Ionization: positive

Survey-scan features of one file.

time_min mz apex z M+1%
2.45 316.211 1.4e4 - -
2.45 389.083 4.1e3 - -
2.46 70.013 5.2e3 - -
2.46 279.688 4.4e3 - -
2.46 298.973 4.0e3 - -
2.46 398.238 3.7e3 2 49
2.46 340.001 3.2e3 - -
2.46 179.155 8.4e3 - -
2.46 236.999 6.1e3 - -
2.46 346.083 3.3e3 - -
2.47 252.123 4.0e3 - -
2.48 197.172 1.3e4 - -
2.48 255.945 9.3e3 - -
2.48 425.736 6.5e3 2 46
2.48 232.079 6.3e3 - -
2.48 415.217 6.8e3 - -
2.48 338.119 5.4e3 - -
2.48 218.974 4.9e3 - -
2.48 494.625 4.6e3 3 70
2.48 458.885 4.3e3 - -
2.49 248.126 1.9e4 1 12
2.49 211.107 1.4e4 1 23
2.49 301.122 6.5e3 - -
2.49 332.080 3.7e3 - -
2.50 174.023 6.0e3 - -
2.50 303.133 3.4e3 - -
2.50 454.248 2.1e4 2 53
2.50 128.019 1.4e4 - -
2.50 473.219 3.8e3 - -
2.50 315.815 3.6e3 - -
2.51 344.182 1.6e4 - -
2.51 371.226 9.9e3 - -
2.51 208.097 6.5e3 - -
2.51 416.898 4.8e3 3 81
2.51 561.214 4.6e3 - -
2.51 155.533 3.6e3 - -
2.51 300.084 3.2e3 - -
2.51 167.549 4.6e3 - -
2.51 257.187 3.2e3 - -
2.52 198.940 2.1e4 - -
2.52 188.919 1.5e4 - -
2.52 429.252 1.1e4 - -
2.52 273.953 1.0e4 - -
2.52 151.034 9.9e3 - -
2.52 231.907 9.8e3 - -
2.52 136.073 9.1e3 - -
2.52 100.111 7.8e3 - -
2.52 91.053 7.7e3 - -
2.52 77.036 4.2e3 - -
2.52 267.169 1.7e4 - -
2.52 255.942 1.0e4 - -
2.52 294.308 5.4e3 - -
2.52 585.373 4.2e3 - -
2.53 120.080 1.4e4 1 10
2.53 765.367 7.7e3 2 80
2.53 392.925 6.4e3 - -
2.53 237.002 5.9e3 - -
2.53 273.159 5.1e3 - -
2.53 364.222 5.0e3 - -
2.53 180.100 3.2e3 - -
2.53 523.234 8.2e3 3 84
2.53 209.164 7.6e3 - -
2.53 166.085 7.0e3 - -
2.53 153.138 6.3e3 - -
2.53 237.159 5.2e3 - -
2.53 147.035 4.1e3 - -
2.53 275.138 4.1e3 - -
2.53 169.045 4.0e3 - -
2.54 396.877 4.8e3 3 64
2.54 130.158 1.1e4 1 9
2.54 223.182 6.0e3 - -
2.54 588.775 3.5e3 - -
2.55 172.096 9.7e3 - -
2.55 302.137 4.1e3 - -
2.55 204.067 3.3e3 - -
2.56 344.226 1.8e4 1 17
2.56 354.236 5.6e3 - -
2.56 342.237 4.8e3 - -
2.56 365.157 4.8e3 - -
2.56 218.977 4.5e3 - -
2.56 241.172 3.9e3 - -
2.56 126.991 4.9e3 - -
2.56 244.133 4.8e3 - -
2.57 218.151 6.2e3 - -
2.57 257.979 4.7e3 - -
2.57 230.138 3.9e3 - -
2.57 544.687 6.0e3 - -
2.57 255.013 3.7e3 - -
2.58 153.996 1.5e4 - -
2.58 172.006 1.4e4 - -
2.58 544.494 3.8e3 - -
2.58 239.136 6.5e3 - -
2.58 544.894 4.2e3 - -
2.59 209.164 2.1e4 1 13
2.59 471.598 6.3e3 3 67
2.59 211.108 3.8e3 - -
2.59 268.063 1.6e4 - -
2.59 415.133 1.0e4 1 19
2.59 295.165 7.4e3 - -
2.59 393.151 4.6e3 - -
2.59 345.199 4.2e3 3 66
2.59 236.070 3.7e3 - -
2.60 269.079 1.4e4 - -
2.60 144.102 1.4e4 1 10
2.60 212.089 8.8e3 - -
2.60 135.044 8.2e3 - -
2.60 287.090 6.8e3 - -
2.61 547.177 1.1e4 - -
2.61 303.171 3.9e3 - -
2.61 195.965 3.3e3 - -
2.61 273.159 2.4e4 1 20
2.61 225.121 2.4e4 - -
2.61 220.132 6.7e3 - -
2.61 443.755 5.4e3 - -
2.61 228.056 5.1e3 - -
2.62 243.149 5.5e3 - -
2.62 573.815 4.2e3 2 67
2.62 341.680 3.4e3 - -
2.62 663.376 7.3e3 2 73
2.62 255.013 3.4e3 - -
2.62 187.122 3.1e3 - -
2.63 419.247 1.7e4 3 41
2.63 163.086 8.7e3 - -
2.63 354.237 6.8e3 1 17
2.63 237.002 6.7e3 - -
2.63 298.974 6.0e3 - -
2.63 251.175 5.3e3 - -
2.63 215.092 4.9e3 - -
2.63 340.001 4.8e3 - -
2.63 316.984 4.2e3 - -
2.63 627.855 4.2e3 - -
2.63 135.091 3.8e3 - -
2.63 575.340 3.5e3 2 59
2.63 357.248 1.5e4 - -
2.63 470.334 1.2e4 1 25
2.63 213.160 4.5e3 - -
2.63 477.239 3.8e3 2 43
2.63 147.039 3.6e3 - -
2.63 358.013 3.5e3 - -
2.63 89.507 3.5e3 - -
2.63 304.181 3.4e3 - -
2.64 569.400 9.3e3 1 33
2.64 185.112 5.5e3 - -
2.64 168.024 4.4e3 - -
2.64 425.487 3.6e3 2 46
2.64 374.138 3.9e3 - -
2.65 346.221 4.4e3 - -
2.65 666.360 3.7e3 3 92
2.65 332.217 3.3e3 - -
2.65 371.224 1.3e4 1 19
2.65 170.098 5.5e3 - -
2.65 177.138 4.1e3 - -
2.66 371.228 1.6e4 1 15
2.66 409.184 3.8e3 - -
2.66 362.240 3.6e3 - -
2.67 263.048 5.3e3 - -
2.67 599.387 3.9e3 - -
2.68 220.132 1.2e4 - -
2.68 289.153 1.0e4 1 21
2.68 272.936 6.8e3 - -
2.68 172.110 5.4e3 - -
2.68 237.159 4.9e3 - -
2.68 392.181 4.1e3 - -
2.68 172.113 3.9e3 - -
2.69 333.145 2.0e4 - -
2.69 543.616 1.9e4 3 74
2.69 377.146 1.6e4 - -
2.69 399.125 7.2e3 1 22
2.69 336.196 4.4e3 - -
2.69 334.144 3.7e3 - -
2.69 556.267 3.4e3 3 81
2.69 147.091 1.4e4 1 12
2.69 215.125 1.3e4 - -
2.69 255.945 1.1e4 - -
2.69 203.080 3.9e3 - -
2.69 288.192 3.3e3 - -
2.70 251.175 9.8e3 - -
2.70 230.100 7.3e3 - -
2.70 330.201 5.3e3 - -
2.70 257.975 4.8e3 - -
2.70 336.189 3.7e3 - -
2.70 207.123 3.6e3 - -
2.71 231.110 1.4e4 - -
2.71 290.945 4.7e3 - -
2.71 243.133 1.4e4 - -
2.71 322.105 4.5e3 - -
2.72 185.109 1.7e4 - -
2.72 301.154 1.4e4 1 20
2.72 227.118 1.2e4 - -
2.72 255.942 1.1e4 - -
2.72 272.933 7.5e3 - -
2.72 245.288 7.2e3 - -
2.72 308.113 5.3e3 - -
2.72 231.907 5.2e3 - -
2.72 320.721 3.6e3 - -
2.73 334.139 9.4e3 1 18
2.74 332.220 9.1e3 - -
2.74 394.871 4.0e3 - -
2.74 413.881 7.8e3 3 67
2.74 218.151 6.0e3 - -
2.74 348.134 5.9e3 1 28
2.75 231.148 6.9e3 - -
2.75 218.974 4.5e3 - -
2.75 300.199 1.4e4 2 36
2.75 415.252 1.1e4 - -
2.75 360.231 4.0e3 - -
2.76 333.144 1.2e4 - -
2.76 169.077 5.7e3 - -
2.76 360.238 5.0e3 - -
2.76 343.131 1.1e4 - -
2.76 525.868 6.0e3 - -
2.76 236.999 4.9e3 - -
2.76 338.205 4.8e3 - -
2.76 526.068 4.4e3 - -
2.76 525.665 4.2e3 - -
2.76 596.647 3.8e3 3 116
2.76 657.078 3.5e3 - -
2.76 278.027 3.3e3 - -
2.77 244.117 9.9e3 - -
2.77 216.086 8.2e3 - -
2.77 585.078 3.6e3 2 83
2.77 416.201 3.4e3 2 45
2.78 397.227 2.3e4 2 42
2.78 123.040 1.4e4 - -
2.78 255.945 1.0e4 - -
2.78 544.628 7.4e3 3 96
2.78 327.073 4.2e3 - -
2.78 248.223 1.6e4 - -
2.78 147.035 4.1e3 - -
2.78 441.788 3.7e3 2 47
2.78 257.979 3.6e3 - -
2.78 344.218 3.3e3 - -
2.79 420.760 8.3e3 - -
2.79 146.060 6.3e3 - -
2.79 421.268 4.1e3 - -
2.79 328.222 7.1e3 - -
2.79 231.110 5.5e3 - -
2.80 245.135 6.4e3 - -
2.80 272.933 5.1e3 - -
2.80 275.100 1.3e4 - -
2.80 207.112 9.7e3 - -
2.80 422.731 6.6e3 - -
2.80 291.067 4.0e3 - -
2.80 609.297 3.9e3 - -
2.80 161.106 3.3e3 - -
2.81 213.138 9.9e3 - -
2.81 340.118 4.6e3 - -
2.81 257.975 3.5e3 - -
2.81 322.108 1.7e4 1 19
2.81 161.558 1.2e4 - -
2.81 299.092 8.9e3 - -
2.81 265.116 8.1e3 - -
2.81 170.562 7.8e3 2 17
2.81 244.136 7.8e3 - -
2.81 289.118 7.1e3 - -
2.81 306.128 5.1e3 1 29
2.81 308.115 4.1e3 - -
2.81 229.136 4.1e3 - -
2.81 354.144 3.9e3 - -
2.81 225.124 3.8e3 - -
2.81 132.101 3.6e3 - -
2.82 204.124 2.4e4 1 11
2.82 136.061 1.3e4 - -
2.82 433.981 1.2e4 2 52
2.82 434.234 1.1e4 - -
2.82 257.164 7.3e3 - -
2.82 429.481 5.8e3 - -
2.82 590.954 5.1e3 3 86
2.82 443.467 3.8e3 2 53
2.82 148.061 3.6e3 - -
2.82 547.795 3.5e3 - -
2.82 866.950 3.2e3 2 83
2.82 469.261 5.2e3 - -
2.82 429.729 5.1e3 - -
2.82 443.720 3.6e3 - -
2.83 279.096 7.7e3 - -
2.83 193.169 6.0e3 - -
2.83 220.132 5.2e3 - -
2.84 481.261 1.8e4 1 20
2.84 459.276 5.2e3 - -
2.84 301.155 3.4e3 - -
2.84 307.481 1.3e4 2 22
2.85 217.038 8.0e3 - -
2.85 431.997 5.5e3 - -
2.85 783.600 5.1e3 1 23
2.85 236.999 4.7e3 - -
2.85 783.396 3.5e3 1 47
2.85 783.796 6.6e3 - -
2.85 783.998 4.7e3 - -
2.85 587.067 4.4e3 - -
2.85 586.818 3.9e3 2 116
2.85 447.743 3.7e3 - -
2.85 447.994 3.4e3 - -
2.85 597.992 3.3e3 - -
2.86 502.323 4.1e3 - -
2.86 430.567 4.1e3 - -
2.87 328.049 7.9e3 - -
2.87 470.255 7.1e3 - -
2.87 879.275 4.3e3 - -
2.87 625.665 1.4e4 3 92
2.87 523.934 1.3e4 3 93
2.87 393.703 1.1e4 - -
2.87 470.246 6.3e3 - -
2.87 501.605 5.6e3 - -
2.87 478.987 4.4e3 2 56
2.87 479.236 4.2e3 - -
2.87 393.955 4.0e3 - -
2.87 879.122 4.0e3 - -
2.87 879.411 3.5e3 - -
2.88 393.452 2.3e4 - -
2.88 580.829 7.8e3 2 58
2.88 402.687 3.2e3 - -
2.88 570.800 3.2e3 - -
2.89 173.499 6.2e3 - -
2.89 269.076 4.0e3 - -
2.89 577.551 1.1e4 - -
2.89 577.302 8.8e3 2 78
2.89 332.958 7.5e3 - -
2.89 203.001 5.0e3 - -
2.89 223.515 4.5e3 - -
2.89 373.985 3.8e3 - -
2.89 562.626 3.6e3 3 109
2.89 769.729 3.5e3 - -
2.89 182.505 3.5e3 - -
2.89 232.518 3.2e3 - -
2.90 262.040 1.9e4 1 15
2.90 183.091 9.4e3 - -
2.90 249.007 5.4e3 - -
2.90 209.018 4.9e3 - -
2.90 164.494 3.8e3 - -
2.90 350.970 3.6e3 - -
2.90 578.054 3.5e3 - -
2.90 255.010 3.4e3 - -
2.90 270.989 3.3e3 - -
2.90 300.123 2.2e4 - -
2.90 278.024 3.3e3 - -
2.90 287.090 3.2e3 - -
2.91 520.332 1.9e4 1 25
2.91 243.149 1.7e4 - -
2.91 525.287 1.2e4 - -
2.91 257.128 3.4e3 - -
2.92 517.286 3.9e3 - -
2.92 251.175 3.5e3 - -
2.93 471.258 8.4e3 2 32
2.93 471.009 7.2e3 - -
2.93 483.761 5.5e3 2 54
2.93 408.738 5.5e3 2 60
2.93 361.177 5.0e3 - -
2.93 627.677 3.8e3 3 86
2.93 304.212 3.8e3 - -
2.93 285.159 1.2e4 - -
2.93 360.214 3.4e3 - -
2.94 515.956 1.4e4 3 89
2.94 253.085 4.3e3 - -
2.94 532.622 4.1e3 3 86
2.94 400.243 1.5e4 3 66
2.94 599.856 8.3e3 2 68
2.94 580.651 3.4e3 3 93
2.94 441.270 3.3e3 - -
2.94 195.963 3.2e3 - -
2.95 400.238 1.5e4 3 65
2.95 448.209 1.5e4 3 78
2.95 610.848 9.3e3 2 66
2.95 514.804 6.6e3 2 65
2.95 671.807 4.3e3 2 87
2.95 621.834 3.6e3 - -
2.95 169.045 4.2e3 - -
2.95 674.830 3.8e3 2 69
2.95 638.560 3.6e3 2 42
2.95 301.072 3.3e3 - -
2.96 588.342 5.8e3 3 93
2.97 186.112 1.0e4 - -
2.97 441.510 8.1e3 2 55
2.97 441.760 7.9e3 - -
2.97 356.091 3.3e3 - -
2.97 564.359 1.2e4 1 30
2.97 569.312 8.7e3 - -
2.97 218.151 5.8e3 - -
2.98 272.933 7.3e3 - -
2.98 437.252 6.8e3 2 45
2.98 374.230 5.9e3 - -
2.98 611.972 3.4e3 3 92
2.99 459.228 8.3e3 2 60
2.99 459.481 7.3e3 - -
3.00 275.138 5.6e3 - -
3.00 555.859 3.4e3 - -
3.00 203.119 4.0e3 - -
3.00 485.288 3.3e3 - -
3.01 333.053 1.5e4 1 17
3.01 244.117 8.1e3 - -
3.01 185.023 4.6e3 - -
3.01 355.145 8.1e3 - -
3.02 316.054 2.2e4 - -
3.02 198.939 1.9e4 - -
3.02 188.918 1.4e4 - -
3.02 318.877 1.2e4 - -
3.02 194.153 1.1e4 - -
3.02 120.080 9.8e3 - -
3.02 231.907 9.0e3 - -
3.02 280.094 8.3e3 - -
